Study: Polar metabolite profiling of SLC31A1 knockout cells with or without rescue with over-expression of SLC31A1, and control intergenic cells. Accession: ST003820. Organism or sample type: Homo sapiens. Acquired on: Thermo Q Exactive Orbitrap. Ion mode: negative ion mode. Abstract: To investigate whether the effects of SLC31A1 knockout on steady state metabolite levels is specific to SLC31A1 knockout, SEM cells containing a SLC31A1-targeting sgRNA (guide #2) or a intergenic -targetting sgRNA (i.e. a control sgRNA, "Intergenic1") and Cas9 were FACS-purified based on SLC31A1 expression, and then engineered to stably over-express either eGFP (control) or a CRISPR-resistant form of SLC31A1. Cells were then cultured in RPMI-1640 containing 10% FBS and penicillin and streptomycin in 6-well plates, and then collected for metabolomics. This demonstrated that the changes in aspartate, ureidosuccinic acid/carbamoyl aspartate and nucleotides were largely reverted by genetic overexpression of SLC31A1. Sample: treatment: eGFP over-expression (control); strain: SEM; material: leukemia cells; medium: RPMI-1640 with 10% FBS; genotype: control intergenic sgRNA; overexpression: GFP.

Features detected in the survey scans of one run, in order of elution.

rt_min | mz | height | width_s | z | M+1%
9.06 | 107.036 | 5.7e5 | 16 | - | -
9.09 | 72.993 | 1.8e6 | 21 | - | -
9.09 | 122.036 | 6.4e5 | 14 | - | -
9.09 | 486.977 | 5.6e5 | 13 | - | -
9.11 | 139.985 | 3.9e6 | 10 | - | -
9.11 | 472.065 | 6.1e5 | 9 | - | -
9.14 | 355.918 | 9.2e5 | 8 | 1 | 17
9.14 | 494.891 | 7.6e5 | 14 | - | -
9.14 | 381.085 | 5.7e5 | 10 | - | -
9.17 | 245.039 | 8.1e5 | 57 | - | -
9.17 | 192.052 | 6.8e5 | 14 | - | -
9.19 | 360.972 | 6.1e5 | 10 | - | -
9.22 | 168.043 | 2.2e6 | 13 | 1 | 5
9.22 | 346.056 | 1.4e6 | 12 | 1 | 16
9.27 | 321.081 | 2.0e6 | 12 | - | -
9.27 | 137.036 | 1.0e6 | 78 | - | -
9.27 | 96.978 | 1.0e6 | 21 | - | -
9.27 | 165.019 | 9.5e5 | 21 | - | -
9.27 | 199.036 | 6.5e5 | 14 | - | -
9.29 | 540.055 | 4.0e6 | 11 | - | -
9.29 | 313.113 | 1.1e6 | 6 | - | -
9.33 | 127.051 | 3.2e6 | 13 | - | -
9.33 | 297.912 | 1.2e6 | 3 | 1 | 20
9.33 | 217.046 | 8.7e5 | 14 | - | -
9.33 | 121.030 | 5.7e5 | 29 | - | -
9.33 | 272.883 | 5.7e5 | 3 | - | -
9.35 | 662.104 | 3.0e6 | 13 | 1 | 23
9.35 | 541.058 | 7.2e5 | 10 | 1 | 24
9.35 | 131.046 | 3.1e6 | 5 | - | -
9.35 | 292.059 | 1.3e6 | 6 | 1 | 9
9.35 | 787.118 | 6.1e5 | 11 | - | -
9.41 | 130.999 | 2.5e6 | 21 | - | -
9.41 | 218.067 | 2.1e6 | 14 | - | -
9.41 | 106.041 | 2.0e6 | 6 | - | -
9.41 | 109.041 | 1.6e6 | 26 | - | -
9.41 | 136.892 | 1.5e6 | 5 | - | -
9.41 | 107.036 | 1.4e6 | 6 | - | -
9.41 | 308.981 | 1.3e6 | 3 | - | -
9.41 | 121.041 | 1.2e6 | 21 | - | -
9.41 | 260.993 | 1.1e6 | 3 | 1 | 12
9.41 | 105.989 | 1.0e6 | 11 | - | -
9.41 | 138.986 | 9.5e5 | 8 | - | -
9.41 | 148.052 | 9.1e5 | 6 | - | -
9.41 | 132.057 | 8.8e5 | 6 | - | -
9.41 | 121.052 | 8.7e5 | 6 | - | -
9.41 | 277.944 | 8.2e5 | 5 | - | -
9.41 | 122.036 | 8.0e5 | 6 | - | -
9.41 | 252.983 | 7.5e5 | 16 | - | -
9.41 | 519.981 | 7.3e5 | 5 | 1 | 20
9.41 | 136.052 | 7.2e5 | 6 | - | -
9.41 | 111.020 | 7.2e5 | 31 | - | -
9.41 | 85.004 | 7.0e5 | 72 | - | -
9.41 | 350.975 | 6.7e5 | 3 | 1 | 32
9.41 | 276.987 | 6.7e5 | 3 | - | -
9.41 | 123.009 | 6.2e5 | 19 | - | -
9.41 | 134.036 | 6.1e5 | 6 | - | -
9.41 | 245.971 | 6.0e5 | 4 | - | -
9.41 | 203.020 | 5.7e5 | 22 | - | -
9.43 | 76.970 | 4.2e6 | 42 | - | -
9.43 | 249.022 | 1.4e6 | 6 | - | -
9.43 | 232.925 | 5.9e5 | 5 | - | -
9.43 | 151.994 | 5.9e5 | 47 | - | -
9.46 | 271.004 | 3.6e6 | 11 | 1 | 4
9.46 | 113.036 | 2.7e6 | 11 | - | -
9.46 | 95.980 | 2.4e6 | 40 | - | -
9.46 | 96.978 | 1.5e6 | 14 | - | -
9.46 | 114.020 | 1.3e6 | 11 | - | -
9.46 | 278.043 | 9.1e5 | 11 | 1 | 3
9.46 | 132.050 | 5.9e5 | 11 | - | -
9.49 | 161.046 | 4.3e6 | 14 | 1 | 7
9.49 | 106.996 | 4.1e6 | 35 | 1 | 7
9.49 | 297.912 | 2.2e6 | 3 | - | -
9.49 | 231.062 | 1.9e6 | 5 | 1 | 6
9.49 | 272.884 | 1.6e6 | 3 | - | -
9.49 | 426.938 | 1.6e6 | 5 | - | -
9.49 | 409.099 | 1.2e6 | 3 | 1 | 16
9.49 | 187.025 | 1.2e6 | 6 | - | -
9.49 | 494.891 | 1.2e6 | 3 | - | -
9.49 | 233.030 | 1.0e6 | 3 | 1 | 12
9.49 | 195.906 | 8.7e5 | 6 | - | -
9.49 | 222.043 | 7.3e5 | 3 | - | -
9.49 | 119.976 | 6.9e5 | 19 | - | -
9.49 | 314.966 | 6.5e5 | 7 | - | -
9.49 | 366.988 | 6.1e5 | 3 | - | -
9.49 | 302.100 | 5.6e5 | 8 | - | -
9.62 | 261.073 | 2.3e6 | 15 | 1 | 11
9.62 | 272.884 | 1.1e6 | 3 | - | -
9.62 | 397.964 | 9.0e5 | 10 | - | -
9.62 | 232.925 | 8.1e5 | 8 | - | -
9.62 | 243.062 | 8.1e5 | 10 | - | -
9.62 | 625.950 | 7.7e5 | 7 | 1 | 20
9.65 | 172.958 | 3.8e6 | 23 | - | -
9.65 | 353.054 | 1.6e6 | 8 | - | -
9.65 | 154.947 | 1.4e6 | 11 | - | -
9.68 | 229.977 | 4.8e6 | 9 | 1 | 7
9.68 | 116.929 | 1.4e6 | 23 | - | -
9.68 | 329.903 | 1.3e6 | 3 | 1 | 13
9.68 | 229.047 | 1.3e6 | 10 | - | -
9.68 | 134.895 | 1.1e6 | 6 | - | -
9.68 | 460.961 | 8.2e5 | 5 | 1 | 17
9.68 | 308.982 | 5.8e5 | 10 | - | -
9.68 | 198.954 | 5.6e5 | 40 | - | -
9.70 | 104.035 | 4.0e6 | 6 | - | -
9.70 | 257.982 | 1.9e6 | 11 | - | -
9.70 | 96.978 | 1.5e6 | 14 | - | -
9.70 | 185.987 | 1.2e6 | 13 | - | -
9.73 | 272.089 | 4.0e6 | 14 | - | -
9.73 | 129.019 | 3.0e6 | 18 | 1 | 6
9.73 | 297.912 | 2.7e6 | 3 | 1 | 16
9.73 | 426.938 | 2.1e6 | 6 | - | -
9.73 | 247.046 | 1.3e6 | 9 | 1 | 13
9.73 | 263.041 | 6.7e5 | 6 | - | -
9.73 | 321.047 | 6.4e5 | 14 | - | -
9.76 | 255.233 | 1.0e6 | 32 | 1 | 21
9.76 | 83.025 | 8.1e5 | 32 | - | -
9.78 | 80.965 | 3.0e6 | 58 | - | -
9.78 | 169.008 | 8.3e5 | 72 | - | -
9.81 | 297.912 | 3.6e6 | 3 | 1 | 9
9.81 | 114.020 | 2.5e6 | 16 | - | -
9.81 | 189.041 | 1.8e6 | 14 | - | -
9.81 | 146.039 | 1.7e6 | 6 | - | -
9.81 | 233.030 | 1.7e6 | 4 | 1 | 12
9.81 | 146.040 | 1.7e6 | 6 | - | -
9.81 | 156.030 | 1.6e6 | 16 | - | -
9.81 | 335.043 | 1.5e6 | 4 | - | -
9.81 | 160.025 | 1.4e6 | 30 | - | -
9.81 | 245.971 | 1.3e6 | 3 | - | -
9.81 | 183.971 | 1.2e6 | 5 | - | -
9.81 | 246.062 | 9.6e5 | 5 | 1 | 11
9.81 | 146.051 | 9.0e5 | 14 | - | -
9.81 | 146.054 | 8.7e5 | 11 | - | -
9.81 | 290.052 | 7.2e5 | 4 | 1 | 20
9.81 | 112.040 | 6.6e5 | 18 | - | -
9.81 | 152.035 | 6.5e5 | 71 | - | -
9.81 | 108.043 | 6.3e5 | 11 | - | -
9.81 | 114.056 | 6.1e5 | 58 | - | -
9.81 | 153.031 | 5.6e5 | 14 | - | -
9.84 | 78.959 | 3.0e6 | 16 | - | -
9.84 | 152.060 | 2.3e6 | 14 | - | -
9.84 | 218.035 | 1.9e6 | 14 | - | -
9.84 | 122.985 | 1.8e6 | 16 | - | -
9.84 | 174.033 | 9.5e5 | 6 | - | -
9.84 | 174.049 | 9.4e5 | 13 | - | -
9.84 | 107.036 | 7.5e5 | 6 | - | -
9.84 | 106.041 | 7.2e5 | 13 | - | -
9.84 | 111.009 | 6.1e5 | 19 | - | -
9.84 | 245.063 | 5.9e5 | 8 | - | -
9.84 | 175.038 | 5.6e5 | 13 | - | -
9.86 | 168.043 | 4.3e6 | 18 | - | -
9.86 | 168.028 | 2.8e6 | 16 | - | -
9.86 | 146.040 | 1.6e6 | 8 | - | -
9.86 | 695.246 | 1.2e6 | 8 | 1 | 22
9.86 | 147.043 | 1.1e6 | 14 | - | -
9.86 | 351.094 | 9.1e5 | 10 | 1 | 17
9.86 | 681.215 | 6.9e5 | 4 | 1 | 23
9.88 | 280.036 | 1.1e6 | 13 | 1 | 3
9.89 | 329.112 | 2.7e6 | 11 | 1 | 13
9.89 | 88.040 | 1.3e6 | 14 | - | -
9.89 | 233.030 | 1.1e6 | 3 | - | -
9.89 | 95.962 | 9.1e5 | 16 | - | -
9.89 | 174.047 | 7.3e5 | 10 | - | -
9.94 | 138.020 | 3.8e6 | 8 | - | -
9.94 | 293.176 | 9.7e5 | 5 | - | -
9.94 | 152.012 | 8.6e5 | 18 | - | -
9.94 | 232.925 | 6.3e5 | 4 | - | -
9.97 | 335.043 | 3.0e6 | 3 | 1 | 12
9.97 | 134.046 | 2.5e6 | 14 | - | -
9.97 | 297.912 | 2.2e6 | 3 | 1 | 15
9.97 | 250.057 | 1.8e6 | 6 | - | -
9.97 | 353.054 | 1.3e6 | 6 | - | -
9.97 | 200.056 | 9.5e5 | 14 | - | -
9.97 | 186.041 | 8.8e5 | 10 | - | -
9.97 | 290.052 | 8.6e5 | 3 | - | -
9.97 | 246.062 | 7.9e5 | 3 | - | -
9.97 | 334.059 | 7.7e5 | 3 | - | -
9.97 | 334.047 | 7.6e5 | 3 | - | -
9.97 | 245.971 | 6.9e5 | 3 | - | -
9.97 | 201.052 | 6.3e5 | 16 | - | -
9.97 | 481.040 | 6.0e5 | 7 | - | -
10.00 | 137.041 | 3.8e6 | 13 | - | -
10.00 | 80.965 | 3.1e6 | 27 | - | -
10.02 | 686.122 | 1.6e6 | 10 | 1 | 34
10.02 | 277.057 | 1.5e6 | 6 | - | -
10.02 | 221.030 | 1.5e6 | 3 | - | -
10.02 | 247.046 | 1.2e6 | 6 | - | -
10.02 | 362.054 | 9.6e5 | 3 | 1 | 19
10.02 | 300.049 | 7.4e5 | 3 | - | -
10.08 | 525.038 | 1.5e6 | 8 | 1 | 15
10.10 | 307.065 | 1.0e6 | 5 | - | -
10.10 | 675.070 | 1.0e6 | 5 | 1 | 25
10.10 | 489.077 | 8.2e5 | 12 | 1 | 26
10.10 | 473.081 | 6.2e5 | 10 | 1 | 21
10.10 | 138.020 | 4.7e6 | 13 | - | -
10.10 | 123.999 | 3.4e6 | 26 | - | -
10.10 | 75.009 | 2.9e6 | 13 | - | -
10.10 | 270.932 | 2.2e6 | 7 | - | -
10.10 | 566.980 | 1.9e6 | 4 | 1 | 21
10.10 | 343.020 | 1.6e6 | 4 | - | -
10.10 | 136.040 | 1.5e6 | 72 | - | -
10.10 | 250.057 | 1.5e6 | 5 | 1 | 9
